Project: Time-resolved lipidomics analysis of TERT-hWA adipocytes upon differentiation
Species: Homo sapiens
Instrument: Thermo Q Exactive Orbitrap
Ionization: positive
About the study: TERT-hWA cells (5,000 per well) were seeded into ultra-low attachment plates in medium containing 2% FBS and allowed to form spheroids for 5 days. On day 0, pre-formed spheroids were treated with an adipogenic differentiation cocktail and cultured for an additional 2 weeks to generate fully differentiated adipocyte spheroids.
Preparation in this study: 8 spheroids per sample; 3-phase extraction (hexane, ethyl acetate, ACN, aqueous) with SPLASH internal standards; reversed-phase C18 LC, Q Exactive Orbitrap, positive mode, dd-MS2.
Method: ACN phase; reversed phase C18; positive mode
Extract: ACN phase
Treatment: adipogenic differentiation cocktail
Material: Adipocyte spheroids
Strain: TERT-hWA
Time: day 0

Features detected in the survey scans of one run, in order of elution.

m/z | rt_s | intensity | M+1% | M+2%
716.553 | 233 | 1.5e5 | - | -
311.295 | 233 | 4.3e4 | - | -
524.375 | 236 | 9.0e4 | - | -
440.870 | 236 | 8.3e4 | - | -
438.299 | 236 | 6.4e4 | - | -
285.064 | 236 | 3.3e4 | - | -
446.826 | 236 | 2.6e4 | - | -
446.348 | 239 | 1.5e5 | - | -
477.243 | 239 | 1.2e5 | - | -
755.532 | 239 | 9.5e4 | 97 | -
474.379 | 239 | 9.5e4 | - | -
294.866 | 239 | 7.8e4 | - | -
510.034 | 239 | 7.1e4 | - | -
384.311 | 239 | 7.0e4 | - | -
508.857 | 239 | 6.2e4 | - | -
362.853 | 239 | 6.0e4 | - | -
360.851 | 239 | 5.0e4 | - | -
355.282 | 239 | 4.2e4 | - | -
576.845 | 239 | 4.0e4 | - | -
482.856 | 239 | 3.9e4 | - | -
564.815 | 239 | 3.5e4 | - | -
462.147 | 239 | 3.2e4 | - | -
339.288 | 239 | 2.8e4 | - | -
496.827 | 239 | 2.6e4 | - | -
460.363 | 241 | 1.5e5 | - | -
306.852 | 241 | 1.2e5 | - | -
374.839 | 241 | 5.5e4 | - | -
280.212 | 241 | 3.9e4 | - | -
352.233 | 241 | 3.8e4 | - | -
442.828 | 241 | 3.5e4 | - | -
335.256 | 241 | 3.2e4 | - | -
425.267 | 244 | 1.2e5 | - | -
299.258 | 244 | 4.9e4 | - | -
676.456 | 244 | 4.6e4 | - | -
370.369 | 244 | 4.6e4 | - | -
488.375 | 244 | 3.6e4 | - | -
388.255 | 244 | 3.4e4 | - | -
457.293 | 244 | 2.7e4 | - | -
554.786 | 244 | 2.6e4 | - | -
457.277 | 244 | 2.4e4 | - | -
290.867 | 247 | 1.5e5 | - | -
650.440 | 247 | 9.8e4 | - | -
390.212 | 247 | 4.8e4 | - | -
466.375 | 247 | 3.5e4 | - | -
818.782 | 247 | 2.5e4 | - | -
369.384 | 249 | 7.0e4 | - | -
484.801 | 249 | 5.3e4 | - | -
334.295 | 249 | 3.2e4 | - | -
401.411 | 249 | 2.7e4 | - | -
285.243 | 249 | 2.6e4 | - | -
375.845 | 249 | 2.6e4 | - | -
301.293 | 252 | 4.3e4 | - | -
349.237 | 252 | 4.2e4 | - | -
423.291 | 252 | 3.6e4 | - | -
389.209 | 255 | 1.5e5 | - | -
486.359 | 255 | 6.5e4 | - | -
428.374 | 258 | 4.6e4 | - | -
400.379 | 258 | 4.3e4 | - | -
275.237 | 258 | 3.9e4 | - | -
378.335 | 258 | 3.2e4 | - | -
309.283 | 258 | 2.3e4 | - | -
574.375 | 260 | 1.2e5 | - | -
358.332 | 260 | 7.5e4 | - | -
354.337 | 260 | 7.4e4 | - | -
376.319 | 260 | 6.2e4 | - | -
504.370 | 260 | 6.1e4 | - | -
313.274 | 260 | 5.8e4 | - | -
399.395 | 260 | 5.6e4 | - | -
398.363 | 260 | 3.6e4 | - | -
420.260 | 260 | 2.4e4 | - | -
524.453 | 260 | 2.3e4 | - | -
251.000 | 260 | 2.2e4 | - | -
371.102 | 263 | 8.9e4 | - | -
372.347 | 263 | 2.7e4 | - | -
362.866 | 263 | 2.4e4 | - | -
325.310 | 263 | 2.2e4 | - | -
385.379 | 266 | 6.6e4 | - | -
330.301 | 266 | 5.1e4 | - | -
336.238 | 266 | 2.8e4 | - | -
293.288 | 266 | 2.6e4 | - | -
330.228 | 266 | 2.4e4 | - | -
499.905 | 266 | 2.2e4 | - | -
441.301 | 268 | 1.0e5 | - | -
651.444 | 268 | 4.1e4 | - | -
606.469 | 271 | 3.9e4 | - | -
355.227 | 274 | 6.8e4 | - | -
391.342 | 274 | 6.7e4 | - | -
604.791 | 276 | 3.7e4 | - | -
326.254 | 276 | 2.6e4 | - | -
964.716 | 279 | 1.1e5 | - | -
546.355 | 279 | 3.1e4 | - | -
486.798 | 279 | 3.1e4 | - | -
427.847 | 279 | 2.7e4 | - | -
432.799 | 279 | 2.6e4 | - | -
327.142 | 279 | 2.6e4 | - | -
347.316 | 282 | 1.1e5 | - | -
369.298 | 282 | 4.3e4 | - | -
622.774 | 282 | 3.6e4 | - | -
330.264 | 282 | 3.2e4 | - | -
482.325 | 284 | 1.4e5 | - | -
920.689 | 284 | 1.4e5 | 47 | -
364.257 | 284 | 3.6e4 | - | -
427.246 | 284 | 3.2e4 | - | -
495.834 | 284 | 2.8e4 | - | -
386.327 | 287 | 1.2e5 | - | -
385.235 | 287 | 8.9e4 | - | -
384.348 | 290 | 1.5e5 | - | -
358.854 | 290 | 1.3e5 | - | -
325.272 | 290 | 1.0e5 | - | -
348.238 | 290 | 3.1e4 | - | -
494.406 | 290 | 3.1e4 | - | -
363.253 | 292 | 1.5e5 | - | -
252.181 | 292 | 3.4e4 | - | -
422.304 | 292 | 3.3e4 | - | -
283.226 | 292 | 3.1e4 | - | -
384.384 | 292 | 2.8e4 | - | -
548.394 | 295 | 1.6e5 | - | -
429.406 | 295 | 1.5e5 | 29 | -
813.574 | 295 | 1.3e5 | - | -
488.375 | 295 | 4.4e4 | - | -
376.233 | 295 | 3.0e4 | - | -
450.380 | 298 | 5.1e4 | - | -
317.886 | 298 | 3.6e4 | - | -
453.861 | 298 | 2.9e4 | - | -
385.351 | 300 | 5.2e4 | - | -
252.189 | 300 | 3.7e4 | - | -
482.857 | 300 | 2.5e4 | - | -
406.352 | 303 | 6.5e4 | - | -
552.789 | 306 | 4.6e4 | - | -
906.573 | 306 | 4.5e4 | - | -
292.212 | 306 | 3.2e4 | - | -
340.394 | 308 | 1.3e5 | - | -
377.269 | 308 | 8.7e4 | - | -
927.503 | 308 | 5.9e4 | 53 | -
364.306 | 308 | 3.5e4 | - | -
359.254 | 311 | 5.6e4 | - | -
365.266 | 311 | 4.8e4 | - | -
420.260 | 311 | 4.2e4 | - | -
307.857 | 311 | 3.3e4 | - | -
326.254 | 311 | 3.1e4 | - | -
265.180 | 311 | 2.8e4 | - | -
399.251 | 314 | 5.4e4 | - | -
276.879 | 314 | 4.8e4 | - | -
262.253 | 314 | 4.1e4 | - | -
317.305 | 316 | 1.4e5 | - | -
466.329 | 316 | 1.4e5 | - | -
362.363 | 316 | 9.9e4 | - | -
399.266 | 316 | 5.3e4 | - | -
678.471 | 316 | 4.0e4 | - | -
357.300 | 316 | 3.7e4 | - | -
268.155 | 316 | 3.3e4 | - | -
427.246 | 316 | 3.1e4 | - | -
309.283 | 316 | 2.6e4 | - | -
416.813 | 319 | 5.5e4 | - | -
339.288 | 319 | 4.3e4 | - | -
327.142 | 319 | 3.7e4 | - | -
293.173 | 319 | 3.5e4 | - | -
379.361 | 319 | 3.1e4 | - | -
362.327 | 322 | 5.2e4 | - | -
308.207 | 322 | 3.1e4 | - | -
444.324 | 324 | 5.5e4 | - | -
379.282 | 324 | 4.9e4 | - | -
299.147 | 324 | 3.3e4 | - | -
620.776 | 324 | 3.1e4 | - | -
473.382 | 327 | 6.7e4 | - | -
392.266 | 327 | 3.9e4 | - | -
373.070 | 327 | 3.5e4 | - | -
606.788 | 327 | 3.4e4 | - | -
285.131 | 327 | 3.2e4 | - | -
328.321 | 330 | 1.6e5 | - | -
524.452 | 330 | 1.5e5 | - | -
374.327 | 330 | 5.6e4 | - | -
413.304 | 330 | 3.7e4 | - | -
294.264 | 332 | 3.5e4 | - | -
381.341 | 332 | 3.4e4 | - | -
464.395 | 335 | 4.4e4 | - | -
896.798 | 335 | 3.6e4 | - | -
480.426 | 338 | 1.4e5 | - | -
871.562 | 338 | 8.5e4 | 68 | -
819.517 | 338 | 8.3e4 | - | -
436.303 | 338 | 4.8e4 | - | -
286.274 | 338 | 4.5e4 | - | -
309.204 | 338 | 4.0e4 | - | -
388.255 | 338 | 3.8e4 | - | -
290.160 | 338 | 3.0e4 | - | -
478.353 | 340 | 1.1e5 | - | -
261.149 | 340 | 5.8e4 | - | -
798.590 | 340 | 5.6e4 | - | -
486.797 | 340 | 3.3e4 | - | -
300.217 | 343 | 1.3e5 | - | -
532.392 | 343 | 1.2e5 | - | -
572.847 | 343 | 1.0e5 | - | -
479.393 | 343 | 9.8e4 | - | -
481.255 | 343 | 8.1e4 | - | -
562.818 | 343 | 7.9e4 | - | -
391.319 | 343 | 6.1e4 | - | -
392.266 | 343 | 6.1e4 | - | -
352.233 | 343 | 5.6e4 | - | -
364.234 | 343 | 5.4e4 | - | -
436.383 | 343 | 5.3e4 | - | -
348.239 | 343 | 5.0e4 | - | -
604.791 | 343 | 3.7e4 | - | -
262.253 | 343 | 3.6e4 | - | -
253.216 | 343 | 3.5e4 | - | -
554.785 | 343 | 3.4e4 | - | -
294.191 | 343 | 3.3e4 | - | -
321.206 | 343 | 3.3e4 | - | -
436.400 | 346 | 1.4e5 | - | -
473.322 | 346 | 6.3e4 | - | -
547.411 | 346 | 5.3e4 | - | -
336.238 | 346 | 4.0e4 | - | -
461.364 | 348 | 1.6e5 | - | -
444.405 | 348 | 1.5e5 | - | -
472.436 | 348 | 1.5e5 | - | -
420.369 | 348 | 1.1e5 | - | -
458.420 | 348 | 1.1e5 | - | -
276.119 | 348 | 4.7e4 | - | -
507.369 | 348 | 4.1e4 | - | -
308.207 | 348 | 3.1e4 | - | -
546.343 | 351 | 1.3e5 | - | -
490.345 | 351 | 1.3e5 | 34 | -
430.390 | 351 | 1.1e5 | - | -
427.282 | 351 | 5.4e4 | - | -
576.845 | 351 | 3.4e4 | - | -
546.408 | 354 | 1.3e5 | - | -
860.667 | 354 | 1.0e5 | - | -
405.300 | 354 | 9.2e4 | - | -
620.776 | 354 | 4.5e4 | - | -
273.139 | 354 | 4.4e4 | - | -
271.227 | 354 | 3.9e4 | - | -
426.842 | 357 | 1.3e5 | - | -
776.807 | 357 | 5.1e4 | - | -
374.839 | 357 | 3.7e4 | - | -
563.370 | 359 | 1.3e5 | - | -
541.451 | 359 | 3.9e4 | - | -
522.311 | 365 | 9.9e4 | - | -
518.376 | 365 | 7.7e4 | - | -
371.101 | 365 | 5.5e4 | - | -
583.296 | 365 | 5.1e4 | - | -
592.403 | 365 | 4.4e4 | - | -
478.410 | 367 | 7.7e4 | - | -
955.570 | 367 | 5.4e4 | - | -
533.396 | 367 | 3.6e4 | - | -
385.873 | 367 | 3.6e4 | - | -
519.360 | 370 | 1.6e5 | 36 | -
276.181 | 370 | 3.1e4 | - | -
352.103 | 370 | 3.0e4 | - | -
674.775 | 370 | 2.9e4 | - | -
728.589 | 373 | 9.7e4 | - | -
684.804 | 373 | 5.6e4 | - | -
886.769 | 373 | 3.3e4 | - | -
453.862 | 373 | 3.0e4 | - | -
368.872 | 373 | 2.8e4 | - | -
730.246 | 375 | 1.3e5 | - | -
766.779 | 375 | 4.5e4 | - | -
523.315 | 375 | 3.6e4 | - | -
322.295 | 375 | 3.0e4 | - | -
967.591 | 378 | 1.4e5 | 66 | -
494.830 | 378 | 9.9e4 | 35 | -
684.563 | 378 | 8.7e4 | - | -
709.826 | 378 | 4.3e4 | - | -
844.795 | 378 | 3.1e4 | - | -
831.575 | 381 | 7.1e4 | 59 | -
990.668 | 381 | 6.4e4 | - | -
536.453 | 381 | 3.2e4 | - | -
284.222 | 381 | 2.8e4 | - | -
376.342 | 383 | 4.0e4 | - | -
564.815 | 383 | 3.5e4 | - | -
640.537 | 386 | 8.4e4 | - | -
252.181 | 386 | 3.6e4 | - | -
381.341 | 386 | 3.0e4 | - | -
272.945 | 386 | 2.8e4 | - | -
482.324 | 389 | 4.7e4 | - | -
369.189 | 389 | 3.2e4 | - | -
708.821 | 391 | 5.3e4 | - | -
430.841 | 391 | 2.8e4 | - | -
596.510 | 394 | 8.3e4 | - | -
330.301 | 394 | 3.2e4 | - | -
399.347 | 394 | 2.9e4 | - | -
470.364 | 397 | 1.4e5 | 36 | -
604.450 | 397 | 1.4e5 | - | -
425.306 | 397 | 1.0e5 | 45 | -
472.318 | 397 | 7.4e4 | - | -
702.537 | 397 | 3.3e4 | - | -
450.337 | 399 | 1.0e5 | - | -
492.885 | 399 | 3.2e4 | - | -
288.254 | 399 | 2.9e4 | - | -
688.763 | 399 | 2.9e4 | - | -
552.484 | 402 | 8.6e4 | - | -
496.827 | 402 | 4.1e4 | - | -
538.800 | 402 | 3.5e4 | - | -
350.987 | 402 | 3.3e4 | - | -
317.886 | 402 | 3.3e4 | - | -
283.191 | 402 | 3.0e4 | - | -
323.191 | 402 | 2.8e4 | - | -
740.766 | 405 | 2.4e4 | - | -
292.864 | 407 | 5.8e4 | - | -
276.879 | 407 | 4.3e4 | - | -
582.863 | 407 | 3.3e4 | - | -
719.855 | 407 | 3.2e4 | - | -
408.919 | 407 | 3.1e4 | - | -
337.235 | 410 | 3.2e4 | - | -
508.458 | 413 | 8.2e4 | - | -
536.166 | 413 | 5.3e4 | - | -
269.075 | 413 | 5.1e4 | - | -
350.822 | 413 | 3.2e4 | - | -
360.324 | 415 | 1.2e5 | - | -
326.342 | 415 | 1.0e5 | - | -
554.786 | 415 | 2.6e4 | - | -
476.906 | 415 | 2.5e4 | - | -
471.288 | 418 | 1.4e5 | 30 | -
640.834 | 418 | 6.8e4 | - | -
259.205 | 418 | 3.3e4 | - | -
358.332 | 418 | 3.1e4 | - | -
280.248 | 418 | 3.1e4 | - | -
282.835 | 418 | 3.0e4 | - | -
509.325 | 421 | 6.5e4 | - | -
698.792 | 421 | 5.4e4 | - | -
371.101 | 421 | 4.8e4 | - | -
330.170 | 421 | 3.0e4 | - | -
400.233 | 421 | 2.8e4 | - | -
464.432 | 423 | 7.9e4 | - | -
470.812 | 423 | 4.3e4 | - | -
406.244 | 423 | 4.2e4 | - | -
352.248 | 423 | 3.1e4 | - | -
290.196 | 426 | 7.7e4 | - | -
393.288 | 426 | 6.2e4 | - | -
404.265 | 426 | 4.0e4 | - | -
332.243 | 426 | 3.6e4 | - | -
458.421 | 426 | 3.3e4 | - | -
366.264 | 426 | 3.2e4 | - | -
421.889 | 426 | 3.0e4 | - | -
272.945 | 426 | 2.6e4 | - | -
352.233 | 429 | 5.0e4 | - | -
294.192 | 429 | 3.5e4 | - | -
445.331 | 429 | 3.4e4 | - | -
407.334 | 429 | 3.3e4 | - | -
467.315 | 429 | 3.2e4 | - | -
308.207 | 429 | 3.0e4 | - | -
580.229 | 431 | 1.5e5 | 49 | 32
330.228 | 431 | 3.4e4 | - | -
408.260 | 431 | 3.2e4 | - | -
340.212 | 431 | 3.0e4 | - | -
257.100 | 431 | 2.9e4 | - | -
281.165 | 431 | 2.8e4 | - | -
504.859 | 434 | 1.3e5 | - | -
710.491 | 434 | 1.3e5 | - | -
448.400 | 434 | 5.5e4 | - | -
312.253 | 434 | 5.0e4 | - | -
702.537 | 434 | 3.7e4 | - | -
468.891 | 434 | 3.7e4 | - | -
309.284 | 434 | 2.8e4 | - | -
1159.686 | 437 | 1.6e5 | 77 | 41
1138.757 | 437 | 1.2e5 | 62 | -
420.405 | 437 | 1.0e5 | - | -
336.238 | 437 | 3.7e4 | - | -
427.847 | 437 | 3.5e4 | - | -
377.327 | 439 | 3.1e4 | - | -
314.233 | 439 | 2.8e4 | - | -
362.363 | 439 | 2.6e4 | - | -
520.437 | 442 | 1.0e5 | - | -
534.453 | 442 | 9.2e4 | - | -
759.502 | 442 | 3.8e4 | - | -
292.212 | 442 | 3.2e4 | - | -
282.835 | 442 | 3.1e4 | - | -
510.356 | 445 | 1.1e5 | 36 | -
390.249 | 445 | 4.4e4 | - | -
508.857 | 445 | 3.6e4 | - | -
541.451 | 445 | 3.3e4 | - | -
830.809 | 445 | 3.3e4 | - | -
280.097 | 445 | 3.0e4 | - | -
316.285 | 445 | 2.8e4 | - | -
265.180 | 445 | 2.8e4 | - | -
453.861 | 445 | 2.5e4 | - | -
548.468 | 447 | 1.3e5 | 43 | -
859.607 | 447 | 1.3e5 | 53 | -
534.395 | 447 | 1.1e5 | 54 | -
573.850 | 447 | 6.1e4 | - | -
462.147 | 447 | 4.3e4 | - | -
447.380 | 447 | 3.4e4 | - | -
374.839 | 447 | 2.9e4 | - | -
316.176 | 447 | 2.8e4 | - | -
376.379 | 450 | 5.7e4 | - | -
521.440 | 450 | 3.5e4 | - | -
294.264 | 450 | 3.5e4 | - | -
492.368 | 450 | 3.3e4 | - | -
446.888 | 453 | 5.3e4 | - | -
536.803 | 453 | 4.6e4 | - | -
374.254 | 453 | 3.1e4 | - | -
486.798 | 453 | 2.8e4 | - | -
583.880 | 455 | 7.2e4 | - | -
750.794 | 455 | 6.4e4 | - | -
571.379 | 455 | 5.6e4 | - | -
818.782 | 455 | 4.5e4 | - | -
344.207 | 455 | 3.2e4 | - | -
844.794 | 458 | 4.3e4 | - | -
340.931 | 458 | 3.5e4 | - | -
252.181 | 458 | 2.7e4 | - | -
472.438 | 461 | 6.2e4 | - | -
427.380 | 461 | 3.5e4 | - | -
